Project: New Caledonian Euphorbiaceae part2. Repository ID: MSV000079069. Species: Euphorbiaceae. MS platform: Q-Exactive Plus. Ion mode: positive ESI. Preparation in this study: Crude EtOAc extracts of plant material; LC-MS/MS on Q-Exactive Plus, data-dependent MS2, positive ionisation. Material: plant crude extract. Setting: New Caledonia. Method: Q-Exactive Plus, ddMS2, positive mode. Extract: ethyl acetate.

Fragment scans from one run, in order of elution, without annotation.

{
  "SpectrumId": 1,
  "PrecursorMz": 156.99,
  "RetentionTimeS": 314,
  "mz_values": [74.9380,78.9975,92.9485,97.0079,106.9922,110.0717,115.9642,116.9727,125.0026,133.9746],
  "intensity_values": [0.31,0.09,0.09,0.16,0.47,0.02,1.00,0.02,0.50,0.17]
}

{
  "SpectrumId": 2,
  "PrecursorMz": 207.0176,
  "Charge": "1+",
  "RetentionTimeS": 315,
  "mz_values": [107.0852,115.9641,116.9725,133.1011,133.9745,147.0441,149.0599,174.9850,184.0011,184.9692],
  "intensity_values": [0.01,1.00,0.02,0.01,0.21,0.01,0.01,0.05,0.02,0.23]
}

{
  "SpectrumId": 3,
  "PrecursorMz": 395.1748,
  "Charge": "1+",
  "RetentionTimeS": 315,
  "mz_values": [57.0705,69.0705,81.0704,98.0967,99.1002,182.1540,207.0988,311.1168,312.1202,395.1740],
  "intensity_values": [0.02,0.02,0.03,1.00,0.03,0.16,0.05,0.54,0.04,0.03]
}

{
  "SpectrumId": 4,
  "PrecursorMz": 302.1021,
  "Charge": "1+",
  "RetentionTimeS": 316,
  "mz_values": [165.0909,245.0804,269.0679,272.0550,273.0579,287.0785,288.0818,302.1022],
  "intensity_values": [0.01,0.01,0.03,1.00,0.08,0.78,0.07,0.29]
}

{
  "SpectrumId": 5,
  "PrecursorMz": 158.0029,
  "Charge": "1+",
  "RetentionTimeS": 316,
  "mz_values": [55.9351,74.9380,76.9335,78.9975,97.0079,106.9922,115.9642,117.9596,125.0026,128.9508],
  "intensity_values": [0.07,0.15,0.07,0.17,0.31,0.87,0.38,0.20,1.00,0.10]
}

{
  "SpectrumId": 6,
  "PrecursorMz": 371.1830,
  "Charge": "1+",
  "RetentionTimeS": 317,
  "mz_values": [69.0705,81.0705,89.0601,119.0858,121.1015,268.2634,269.2650,271.0936,272.0971,371.1824],
  "intensity_values": [0.04,0.03,0.07,0.02,0.03,0.57,0.03,1.00,0.04,0.09]
}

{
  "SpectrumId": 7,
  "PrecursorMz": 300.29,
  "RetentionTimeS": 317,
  "mz_values": [57.0706,58.0658,71.0860,85.1015,95.0859,104.0709,252.2687,264.2679,282.2788,300.2895],
  "intensity_values": [0.23,0.40,0.19,0.09,0.11,0.65,0.09,0.11,0.20,1.00]
}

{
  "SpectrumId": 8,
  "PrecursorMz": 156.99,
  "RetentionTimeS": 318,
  "mz_values": [74.9380,78.9975,92.9484,97.0079,106.9922,110.0715,115.9642,116.9732,125.0026,133.9746],
  "intensity_values": [0.32,0.09,0.09,0.17,0.46,0.02,1.00,0.02,0.49,0.16]
}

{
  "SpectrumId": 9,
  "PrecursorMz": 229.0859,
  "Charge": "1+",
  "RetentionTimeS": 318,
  "mz_values": [63.9287,67.0547,145.1013,155.0858,173.0963,183.0803,186.0674,201.0907,211.0753,229.0857],
  "intensity_values": [0.06,0.02,0.03,0.06,0.04,0.08,0.04,0.14,0.02,1.00]
}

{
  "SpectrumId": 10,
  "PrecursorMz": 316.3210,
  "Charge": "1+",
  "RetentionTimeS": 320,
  "mz_values": [57.0705,70.0657,71.0861,88.0760,102.0915,106.0865,135.0440,193.0499,298.3100,316.3206],
  "intensity_values": [0.03,0.03,0.02,0.10,0.02,0.09,0.02,0.02,0.10,1.00]
}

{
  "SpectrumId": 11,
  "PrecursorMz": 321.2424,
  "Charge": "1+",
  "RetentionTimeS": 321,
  "mz_values": [69.0704,71.0497,81.0702,85.0289,95.0859,105.0702,107.0856,109.1013,123.0804,159.1166],
  "intensity_values": [0.24,0.32,0.23,0.28,1.00,0.22,0.20,0.21,0.49,0.47]
}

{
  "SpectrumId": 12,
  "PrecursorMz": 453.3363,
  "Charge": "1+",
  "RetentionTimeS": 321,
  "mz_values": [95.0859,107.0858,109.1015,119.0856,121.1013,133.1012,159.1167,187.1480,189.1637,201.1637],
  "intensity_values": [0.76,0.64,0.54,0.70,0.59,0.65,0.59,0.58,0.89,1.00]
}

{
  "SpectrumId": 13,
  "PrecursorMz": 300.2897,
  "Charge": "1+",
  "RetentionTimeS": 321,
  "mz_values": [57.0705,58.0658,69.0707,71.0861,81.0702,85.1016,95.0857,104.0709,175.0391,300.2893],
  "intensity_values": [0.18,0.36,0.03,0.16,0.06,0.07,0.06,0.57,0.02,1.00]
}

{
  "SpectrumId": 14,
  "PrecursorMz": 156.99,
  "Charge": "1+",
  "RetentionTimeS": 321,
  "mz_values": [74.9381,78.9975,92.9485,97.0080,106.9922,110.0714,115.9643,116.9731,125.0026,133.9746],
  "intensity_values": [0.32,0.08,0.10,0.13,0.41,0.02,1.00,0.02,0.45,0.16]
}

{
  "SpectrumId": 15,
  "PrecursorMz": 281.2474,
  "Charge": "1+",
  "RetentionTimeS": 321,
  "mz_values": [55.0549,57.0706,67.0548,69.0705,71.0861,81.0704,83.0860,95.0859,97.1016,109.1014],
  "intensity_values": [0.36,0.77,0.53,0.76,0.77,1.00,0.70,0.94,0.48,0.56]
}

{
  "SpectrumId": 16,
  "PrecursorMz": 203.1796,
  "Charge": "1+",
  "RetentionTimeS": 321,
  "mz_values": [81.0703,95.0858,105.0701,107.0857,109.1014,119.0855,121.1012,133.1010,147.1167,203.1791],
  "intensity_values": [0.22,0.58,0.25,0.37,0.42,0.25,0.24,0.27,0.42,1.00]
}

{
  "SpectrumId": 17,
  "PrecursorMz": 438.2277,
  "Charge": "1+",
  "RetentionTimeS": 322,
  "mz_values": [69.0704,81.0703,95.0859,109.1013,121.1013,123.1172,203.1799,272.0552,287.0787,302.1021],
  "intensity_values": [0.16,0.58,0.34,0.22,0.17,0.18,0.16,0.65,1.00,0.73]
}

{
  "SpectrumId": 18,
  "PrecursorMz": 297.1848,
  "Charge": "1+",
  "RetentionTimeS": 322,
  "mz_values": [69.0704,185.0959,201.0908,213.0909,215.1065,227.1065,229.1219,267.1373,282.1611,297.1844],
  "intensity_values": [0.16,0.14,0.10,0.22,0.11,0.20,0.16,0.10,0.57,1.00]
}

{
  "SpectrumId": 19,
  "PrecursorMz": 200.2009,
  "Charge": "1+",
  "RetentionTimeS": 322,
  "mz_values": [57.0706,69.0705,71.0861,74.0606,83.0861,88.0761,100.0760,102.0917,116.1072,200.2008],
  "intensity_values": [0.10,0.02,0.04,0.06,0.02,0.24,0.02,0.14,0.05,1.00]
}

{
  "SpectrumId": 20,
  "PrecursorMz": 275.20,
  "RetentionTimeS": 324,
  "mz_values": [81.0703,91.0545,105.0701,107.0859,119.0855,131.0856,133.1011,145.1008,147.1166,275.2001],
  "intensity_values": [0.38,0.59,0.77,0.28,0.56,0.31,1.00,0.28,0.64,0.91]
}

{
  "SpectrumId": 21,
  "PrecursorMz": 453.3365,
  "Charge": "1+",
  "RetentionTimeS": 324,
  "mz_values": [95.0860,107.0858,109.1013,119.0857,121.1013,133.1012,159.1166,187.1478,189.1636,201.1637],
  "intensity_values": [0.83,0.81,0.65,0.87,0.77,0.59,0.64,0.66,0.81,1.00]
}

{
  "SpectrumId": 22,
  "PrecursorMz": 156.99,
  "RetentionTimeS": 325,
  "mz_values": [74.9381,78.9975,92.9485,97.0079,106.9922,110.0716,115.9643,116.9727,125.0026,133.9747],
  "intensity_values": [0.32,0.07,0.10,0.14,0.39,0.02,1.00,0.03,0.44,0.18]
}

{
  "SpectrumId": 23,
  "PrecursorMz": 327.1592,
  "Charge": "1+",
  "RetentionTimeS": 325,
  "mz_values": [213.0908,239.1428,243.1014,244.1046,263.1429,267.1377,269.1170,281.1530,294.1242,309.1477],
  "intensity_values": [0.08,0.05,1.00,0.08,0.05,0.32,0.16,0.05,0.05,0.09]
}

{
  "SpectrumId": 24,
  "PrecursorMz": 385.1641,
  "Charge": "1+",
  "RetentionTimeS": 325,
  "mz_values": [165.0546,265.1220,266.1297,283.0962,284.1038,297.1116,297.1479,298.1191,299.1232,325.1424],
  "intensity_values": [0.25,0.10,0.17,0.07,0.22,1.00,0.80,0.32,0.09,0.16]
}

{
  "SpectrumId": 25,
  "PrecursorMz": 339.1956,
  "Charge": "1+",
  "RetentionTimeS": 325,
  "mz_values": [67.0549,81.0704,95.0859,195.1168,211.1116,217.0860,221.0961,223.1115,237.1271,261.1638],
  "intensity_values": [0.18,0.25,0.20,0.11,1.00,0.11,0.11,0.45,0.19,0.12]
}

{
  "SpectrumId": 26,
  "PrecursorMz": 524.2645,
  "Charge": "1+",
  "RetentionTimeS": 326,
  "mz_values": [121.0650,165.0910,173.0964,183.1015,190.1227,205.0859,206.0895,285.1483,286.1518,302.1751],
  "intensity_values": [0.16,1.00,0.11,0.06,0.05,0.76,0.06,0.60,0.06,0.21]
}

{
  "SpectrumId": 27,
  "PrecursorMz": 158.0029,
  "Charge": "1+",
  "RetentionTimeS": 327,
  "mz_values": [74.9381,76.9335,78.9975,97.0079,106.9922,115.9642,117.9597,125.0026,128.9508,133.9746],
  "intensity_values": [0.16,0.07,0.17,0.31,0.89,0.42,0.21,1.00,0.10,0.08]
}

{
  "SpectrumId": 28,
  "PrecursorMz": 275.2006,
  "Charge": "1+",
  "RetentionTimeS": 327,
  "mz_values": [81.0704,91.0546,95.0859,105.0702,119.0857,133.1012,145.1011,147.1168,159.1168,275.2003],
  "intensity_values": [0.40,0.55,0.30,0.84,0.80,1.00,0.29,0.76,0.33,0.96]
}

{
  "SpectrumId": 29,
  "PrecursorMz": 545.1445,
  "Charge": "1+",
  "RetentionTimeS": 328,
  "mz_values": [427.0803,429.0995,441.0981,445.0911,456.0833,459.1071,460.1119,470.0989,471.1074,487.1020],
  "intensity_values": [0.27,0.24,0.15,0.32,0.20,1.00,0.20,0.22,0.38,0.60]
}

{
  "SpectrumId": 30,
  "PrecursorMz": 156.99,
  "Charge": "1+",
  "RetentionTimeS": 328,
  "mz_values": [74.9381,78.9975,92.9485,97.0080,106.9923,115.9643,116.9728,125.0027,133.9747,156.9910],
  "intensity_values": [0.32,0.07,0.11,0.12,0.35,1.00,0.02,0.40,0.19,0.01]
}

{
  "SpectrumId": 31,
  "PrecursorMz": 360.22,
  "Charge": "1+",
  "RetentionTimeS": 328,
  "mz_values": [60.0451,80.0238,122.0339,282.2784,300.2893,327.1928,328.1963,329.1992],
  "intensity_values": [0.13,0.03,0.19,0.04,0.01,1.00,0.37,0.02]
}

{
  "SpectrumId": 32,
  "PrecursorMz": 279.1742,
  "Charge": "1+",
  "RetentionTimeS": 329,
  "mz_values": [67.0548,81.0703,95.0859,109.1014,149.0233,211.1116,221.0964,223.1116,237.1272,279.1740],
  "intensity_values": [0.58,0.74,0.67,0.30,0.28,0.58,0.29,1.00,0.47,0.29]
}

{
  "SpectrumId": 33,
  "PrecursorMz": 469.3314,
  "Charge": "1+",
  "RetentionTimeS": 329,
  "mz_values": [95.0857,107.0858,119.0857,121.1014,133.1010,135.1167,175.1482,189.1635,257.0330,451.3206],
  "intensity_values": [0.43,0.44,0.50,0.62,0.36,0.38,1.00,0.36,0.54,0.66]
}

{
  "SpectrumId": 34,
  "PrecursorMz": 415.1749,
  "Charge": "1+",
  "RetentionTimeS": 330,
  "mz_values": [195.0651,296.1412,299.0910,314.1127,327.1220,327.1591,328.1272,355.1528,399.1452,400.1475],
  "intensity_values": [0.28,0.14,0.12,0.21,1.00,0.76,0.20,0.14,0.21,0.13]
}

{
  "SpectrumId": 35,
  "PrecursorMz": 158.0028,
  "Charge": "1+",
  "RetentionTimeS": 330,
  "mz_values": [74.9381,76.9335,78.9975,97.0079,106.9922,115.9643,117.9597,125.0026,128.9508,133.9746],
  "intensity_values": [0.18,0.09,0.18,0.31,0.94,0.48,0.27,1.00,0.10,0.08]
}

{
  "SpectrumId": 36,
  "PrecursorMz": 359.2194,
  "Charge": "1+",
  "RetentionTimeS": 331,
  "mz_values": [60.0451,80.0235,95.0857,122.0339,147.0415,189.0887,203.1041,327.1925,328.1960,359.2187],
  "intensity_values": [0.16,0.10,0.03,1.00,0.12,0.12,0.51,0.68,0.05,0.05]
}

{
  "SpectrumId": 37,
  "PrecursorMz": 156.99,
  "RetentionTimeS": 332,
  "mz_values": [74.9381,78.9975,92.9484,97.0079,106.9922,110.0714,115.9642,116.9726,125.0026,133.9746],
  "intensity_values": [0.31,0.06,0.10,0.11,0.34,0.01,1.00,0.03,0.37,0.18]
}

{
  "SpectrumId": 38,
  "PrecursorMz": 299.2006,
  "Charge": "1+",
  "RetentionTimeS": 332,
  "mz_values": [83.0861,147.0804,173.0959,187.1116,199.1115,201.1269,211.1114,213.1273,225.1266,281.1891],
  "intensity_values": [0.14,0.15,0.53,0.49,0.38,0.24,0.58,1.00,0.27,0.24]
}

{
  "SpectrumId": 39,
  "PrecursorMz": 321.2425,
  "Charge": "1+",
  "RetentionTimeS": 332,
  "mz_values": [69.0705,81.0704,85.0288,93.0702,95.0859,107.0858,109.1013,121.1012,137.0959,179.1066],
  "intensity_values": [1.00,0.91,0.77,0.28,0.59,0.33,0.38,0.30,0.34,0.40]
}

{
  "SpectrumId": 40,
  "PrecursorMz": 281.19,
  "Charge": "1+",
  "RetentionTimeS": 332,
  "mz_values": [81.0703,95.0859,109.1013,173.0959,187.1114,197.0959,211.1116,225.1272,239.1431,281.1897],
  "intensity_values": [0.31,0.58,0.49,0.50,0.31,0.34,1.00,0.72,0.31,0.75]
}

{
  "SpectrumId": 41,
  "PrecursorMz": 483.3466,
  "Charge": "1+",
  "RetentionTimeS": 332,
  "mz_values": [81.0703,95.0858,107.0857,119.0857,121.1013,135.1168,159.1167,161.1324,173.1323,177.1273],
  "intensity_values": [0.58,0.54,0.78,0.58,0.64,0.50,0.51,1.00,0.55,0.76]
}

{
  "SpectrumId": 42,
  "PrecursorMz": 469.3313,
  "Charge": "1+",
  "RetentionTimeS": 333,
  "mz_values": [95.0859,107.0858,109.1014,119.0857,121.1013,135.1168,147.1167,161.1324,175.1482,301.2160],
  "intensity_values": [1.00,0.34,0.30,0.35,0.35,0.31,0.29,0.42,0.30,0.29]
}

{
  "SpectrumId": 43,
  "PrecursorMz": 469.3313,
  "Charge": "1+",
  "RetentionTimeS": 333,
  "mz_values": [95.0859,107.0858,119.0856,121.1013,135.1168,147.1168,161.1322,175.1480,301.2160,423.3268],
  "intensity_values": [1.00,0.27,0.29,0.26,0.30,0.30,0.44,0.30,0.33,0.25]
}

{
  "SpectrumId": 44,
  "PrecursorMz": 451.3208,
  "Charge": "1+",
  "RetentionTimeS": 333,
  "mz_values": [95.0859,107.0858,119.0857,121.1013,133.1012,147.1168,161.1324,189.1274,433.3098,451.3204],
  "intensity_values": [1.00,0.48,0.50,0.45,0.46,0.50,0.75,0.43,0.56,0.81]
}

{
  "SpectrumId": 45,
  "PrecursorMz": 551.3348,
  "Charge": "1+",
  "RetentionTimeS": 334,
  "mz_values": [55.0550,57.0705,98.8841,107.0860,430.3903,491.3056,551.3347],
  "intensity_values": [0.02,0.03,0.02,0.03,0.03,0.03,1.00]
}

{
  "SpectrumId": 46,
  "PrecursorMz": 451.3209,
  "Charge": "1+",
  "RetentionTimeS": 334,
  "mz_values": [95.0860,107.0858,109.1015,119.0858,121.1014,133.1013,147.1169,161.1325,189.1276,451.3209],
  "intensity_values": [1.00,0.51,0.44,0.56,0.50,0.50,0.49,0.69,0.44,0.62]
}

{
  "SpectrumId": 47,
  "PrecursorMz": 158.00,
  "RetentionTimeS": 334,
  "mz_values": [74.9381,76.9335,78.9975,97.0080,106.9922,115.9643,117.9597,125.0026,128.9509,133.9748],
  "intensity_values": [0.19,0.09,0.19,0.31,0.96,0.48,0.26,1.00,0.09,0.08]
}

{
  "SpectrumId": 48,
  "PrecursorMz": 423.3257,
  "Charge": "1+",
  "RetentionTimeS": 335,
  "mz_values": [81.0703,95.0859,107.0857,119.0856,121.1014,135.1167,147.1167,161.1324,173.1322,423.3252],
  "intensity_values": [0.28,0.41,0.27,0.38,0.30,0.35,0.33,0.56,0.28,1.00]
}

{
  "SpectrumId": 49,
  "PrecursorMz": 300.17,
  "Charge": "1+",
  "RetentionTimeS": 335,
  "mz_values": [159.0437,187.0388,188.0421,201.0542,243.1012,244.1046],
  "intensity_values": [0.02,1.00,0.18,0.01,0.17,0.04]
}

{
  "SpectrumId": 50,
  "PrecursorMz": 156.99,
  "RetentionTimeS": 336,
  "mz_values": [74.9381,78.9975,92.9484,97.0079,106.9922,110.0712,115.9642,116.9729,125.0026,133.9746],
  "intensity_values": [0.31,0.06,0.10,0.11,0.31,0.01,1.00,0.02,0.35,0.18]
}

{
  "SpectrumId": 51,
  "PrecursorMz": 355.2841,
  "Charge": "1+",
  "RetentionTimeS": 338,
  "mz_values": [67.0548,69.0705,81.0704,83.0860,95.0860,97.1016,107.0857,109.1013,121.1014,123.1169],
  "intensity_values": [0.50,0.41,0.90,0.37,1.00,0.34,0.41,0.69,0.41,0.36]
}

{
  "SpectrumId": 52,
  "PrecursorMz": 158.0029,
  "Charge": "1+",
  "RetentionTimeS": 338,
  "mz_values": [74.9381,76.9335,78.9975,97.0079,106.9922,115.9642,117.9596,125.0026,128.9508,133.9747],
  "intensity_values": [0.21,0.09,0.18,0.32,0.91,0.53,0.28,1.00,0.10,0.09]
}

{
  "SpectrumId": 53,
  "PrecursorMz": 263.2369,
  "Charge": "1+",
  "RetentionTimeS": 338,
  "mz_values": [67.0549,81.0704,83.0861,93.0702,95.0859,109.1014,121.1014,123.1170,133.1011,245.2262],
  "intensity_values": [0.60,0.96,0.22,0.23,1.00,0.64,0.26,0.30,0.21,0.24]
}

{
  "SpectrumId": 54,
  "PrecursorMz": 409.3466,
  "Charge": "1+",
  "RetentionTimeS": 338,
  "mz_values": [81.0704,95.0859,107.0857,109.1014,119.0856,121.1012,133.1013,135.1170,149.1325,203.1796],
  "intensity_values": [0.52,1.00,0.82,0.77,0.49,0.75,0.52,0.65,0.50,0.50]
}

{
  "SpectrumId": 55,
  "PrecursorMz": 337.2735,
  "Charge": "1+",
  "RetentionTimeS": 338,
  "mz_values": [57.0342,67.0548,69.0705,81.0703,83.0860,93.0702,95.0859,97.1014,109.1015,123.1167],
  "intensity_values": [0.25,0.54,0.52,1.00,0.35,0.24,0.96,0.25,0.54,0.25]
}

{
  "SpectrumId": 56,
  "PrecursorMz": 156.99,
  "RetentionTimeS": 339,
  "mz_values": [74.9380,78.9975,92.9485,97.0079,106.9922,110.0715,115.9642,116.9728,125.0026,133.9746],
  "intensity_values": [0.31,0.06,0.10,0.10,0.31,0.02,1.00,0.02,0.32,0.17]
}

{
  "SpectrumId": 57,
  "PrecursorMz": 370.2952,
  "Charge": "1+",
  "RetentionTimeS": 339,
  "mz_values": [60.0450,67.0548,68.0500,74.0606,81.0704,95.0860,102.0552,116.0707,268.2637,292.2633],
  "intensity_values": [0.13,0.05,0.05,0.98,0.07,0.06,0.05,1.00,0.06,0.10]
}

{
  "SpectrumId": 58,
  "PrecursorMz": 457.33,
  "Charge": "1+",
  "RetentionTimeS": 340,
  "mz_values": [81.0704,95.0858,107.0858,109.1013,121.1013,133.1012,135.1169,149.1323,177.1636,187.1478],
  "intensity_values": [0.48,1.00,0.54,0.81,0.84,0.47,0.51,0.39,0.69,0.40]
}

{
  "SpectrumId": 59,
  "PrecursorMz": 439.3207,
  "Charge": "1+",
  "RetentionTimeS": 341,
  "mz_values": [81.0703,95.0858,107.0857,109.1013,119.0856,121.1011,133.1011,147.1164,189.1634,203.1792],
  "intensity_values": [0.37,1.00,0.69,0.52,0.39,0.67,0.43,0.37,0.65,0.39]
}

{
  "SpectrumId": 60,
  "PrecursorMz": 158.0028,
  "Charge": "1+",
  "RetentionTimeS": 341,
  "mz_values": [74.9380,76.9335,78.9975,97.0079,106.9922,115.9642,117.9596,125.0026,128.9508,133.9746],
  "intensity_values": [0.23,0.11,0.16,0.30,0.92,0.60,0.32,1.00,0.09,0.11]
}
